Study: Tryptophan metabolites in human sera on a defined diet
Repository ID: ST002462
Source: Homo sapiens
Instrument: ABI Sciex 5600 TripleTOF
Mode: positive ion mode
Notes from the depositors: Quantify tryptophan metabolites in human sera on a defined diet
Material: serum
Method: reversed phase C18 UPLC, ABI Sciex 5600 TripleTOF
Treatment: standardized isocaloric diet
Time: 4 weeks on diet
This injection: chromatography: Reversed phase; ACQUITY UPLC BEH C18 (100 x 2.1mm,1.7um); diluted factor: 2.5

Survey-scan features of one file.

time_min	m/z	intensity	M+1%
3.80	227.166	9.5e1	-
3.80	197.115	9.3e1	-
3.84	163.092	7.0e2	-
3.84	135.093	6.3e2	-
3.84	195.123	5.8e2	-
3.84	177.109	4.3e2	-
3.84	61.043	4.0e2	-
3.84	71.934	3.4e2	-
3.84	153.106	3.3e2	-
3.84	91.061	2.7e2	-
3.84	93.077	2.1e2	-
3.84	185.115	9.3e1	-
3.84	179.128	7.1e1	-
3.87	275.922	4.5e2	-
3.87	177.967	4.3e2	-
3.87	149.107	3.5e2	-
3.87	341.136	2.7e2	-
3.87	193.941	2.6e2	-
3.87	201.978	2.6e2	-
3.87	145.969	2.4e2	-
3.87	371.148	2.4e2	-
3.87	184.114	2.2e2	-
3.87	136.935	2.0e2	-
3.87	367.345	1.9e2	-
3.87	167.090	1.9e2	-
3.87	303.920	1.7e2	-
3.87	288.935	1.6e2	-
3.87	212.904	1.6e2	-
3.87	158.096	1.6e2	-
3.87	392.338	1.4e2	-
3.87	232.932	1.3e2	-
3.87	101.949	1.2e2	-
3.87	144.997	1.2e2	-
3.87	239.262	1.1e2	-
3.87	465.506	1.1e2	-
3.87	124.052	1.0e2	-
3.87	123.128	1.0e2	-
3.87	116.937	9.8e1	-
3.87	174.131	8.1e1	-
3.87	218.952	7.9e1	-
3.87	218.890	7.3e1	-
3.91	231.147	7.8e2	-
3.91	60.048	4.5e2	-
3.91	126.973	3.4e2	-
3.91	139.089	3.2e2	-
3.91	55.011	2.8e2	-
3.91	59.053	1.5e2	-
3.91	102.100	1.4e2	-
3.91	113.069	8.3e1	-
3.91	53.847	8.2e1	-
3.91	178.142	7.7e1	-
3.95	128.081	3.4e2	-
3.95	193.143	3.1e2	-
3.95	118.134	2.2e2	-
3.95	224.094	2.2e2	-
3.95	138.070	2.0e2	-
3.95	115.951	1.9e2	-
3.95	202.129	1.9e2	-
3.95	195.970	1.9e2	-
3.95	270.923	1.8e2	-
3.95	129.067	1.8e2	-
3.95	108.091	1.7e2	-
3.95	97.962	1.7e2	-
3.95	140.085	1.6e2	-
3.95	171.082	1.3e2	-
3.95	186.134	1.2e2	-
3.95	125.978	1.1e2	-
3.95	143.096	1.1e2	-
3.95	141.996	8.0e1	-
3.99	236.970	4.3e2	-
3.99	146.075	2.4e2	-
3.99	85.035	8.9e1	-
4.03	118.097	5.7e2	-
4.03	127.051	4.6e2	-
4.03	258.127	3.7e2	-
4.03	241.280	3.6e2	-
4.03	234.119	2.9e2	-
4.03	197.102	2.8e2	-
4.03	209.110	2.6e2	-
4.03	262.887	2.4e2	-
4.03	90.515	2.3e2	-
4.03	197.937	2.2e2	-
4.03	209.966	2.0e2	-
4.03	221.178	1.9e2	-
4.03	135.958	1.9e2	-
4.03	227.966	1.7e2	-
4.03	202.975	1.6e2	-
4.03	109.038	1.5e2	-
4.03	253.210	1.5e2	-
4.03	221.140	1.5e2	-
4.03	81.023	1.4e2	-
4.03	160.114	1.3e2	-
4.03	102.022	1.2e2	-
4.03	185.945	1.2e2	-
4.03	177.074	1.2e2	-
4.03	151.127	1.2e2	-
4.03	225.984	1.2e2	-
4.03	98.068	1.1e2	-
4.03	130.019	1.1e2	-
4.03	74.942	8.9e1	-
4.07	201.134	3.8e2	-
4.07	245.128	2.5e2	-
4.10	95.094	1.0e3	-
4.10	141.105	9.8e2	-
4.10	170.108	9.8e2	-
4.10	105.079	6.8e2	-
4.10	124.096	6.1e2	-
4.10	97.073	1.4e2	-
4.10	125.072	1.4e2	-
4.14	137.073	7.2e2	-
4.14	87.051	4.9e2	-
4.14	109.075	3.5e2	-
4.14	115.050	3.1e2	-
4.14	81.076	2.4e2	-
4.14	222.139	6.9e1	-
4.18	167.123	1.3e2	-
4.18	85.948	1.2e2	-
4.22	139.053	3.2e2	-
4.26	281.086	1.2e2	-
4.26	170.134	1.1e2	-
4.26	104.079	7.2e1	-
4.30	153.106	7.1e2	-
4.30	211.118	4.4e2	-
4.30	135.094	1.9e2	-
4.30	75.951	8.3e1	-
4.33	173.099	9.3e2	-
4.33	156.118	8.6e2	-
4.33	305.196	7.1e2	-
4.33	283.211	5.3e2	-
4.33	139.089	4.6e2	-
4.33	328.275	3.4e2	-
4.33	174.132	2.7e2	-
4.33	191.957	2.6e2	-
4.33	288.141	2.3e2	-
4.33	195.141	2.1e2	-
4.33	200.096	2.0e2	-
4.33	111.092	1.5e2	-
4.33	209.104	1.4e2	-
4.33	243.915	1.4e2	-
4.33	158.099	1.3e2	-
4.33	154.983	1.3e2	-
4.33	132.976	1.1e2	-
4.33	213.947	7.1e1	-
4.37	115.097	7.5e1	-
4.41	126.067	1.9e2	-
4.41	201.030	1.5e2	-
4.41	261.161	7.4e1	-
4.45	279.200	3.2e2	-
4.45	234.116	1.2e2	-
4.45	288.940	8.9e1	-
4.45	200.150	8.0e1	-
4.45	327.114	7.3e1	-
4.49	139.021	3.5e2	-
4.49	372.152	1.7e2	-
4.49	243.912	1.6e2	-
4.49	236.194	1.5e2	-
4.49	223.933	1.2e2	-
4.49	355.153	1.1e2	-
4.49	161.112	8.5e1	-
4.49	371.364	8.3e1	-
4.49	178.141	8.2e1	-
4.49	201.978	7.1e1	-
4.53	94.973	2.6e2	-
4.53	202.130	8.8e1	-
4.56	195.934	7.4e2	-
4.56	113.973	7.2e2	-
4.56	180.119	4.2e2	-
4.56	99.977	4.0e2	-
4.56	141.002	3.8e2	-
4.56	159.980	3.6e2	-
4.56	313.182	2.7e2	-
4.56	413.320	2.5e2	-
4.56	258.917	2.1e2	-
4.56	158.134	2.1e2	-
4.56	262.888	2.0e2	-
4.56	143.949	1.9e2	-
4.56	110.970	1.9e2	-
4.56	137.074	1.8e2	-
4.56	191.128	1.8e2	-
4.56	130.099	1.8e2	-
4.56	230.919	1.8e2	-
4.56	140.001	1.8e2	-
4.56	133.041	1.5e2	-
4.56	138.994	1.5e2	-
4.56	303.920	1.4e2	-
4.56	351.351	1.4e2	-
4.56	218.952	1.4e2	-
4.56	179.124	1.3e2	-
4.56	290.894	1.3e2	-
4.56	125.975	1.2e2	-
4.56	160.976	1.1e2	-
4.56	135.130	1.1e2	-
4.56	131.130	1.0e2	-
4.56	168.084	9.7e1	-
4.56	247.920	7.9e1	-
4.56	157.100	7.8e1	-
4.56	127.971	7.5e1	-
4.56	219.922	7.4e1	-
4.60	137.109	4.3e2	-
4.60	95.093	4.1e2	-
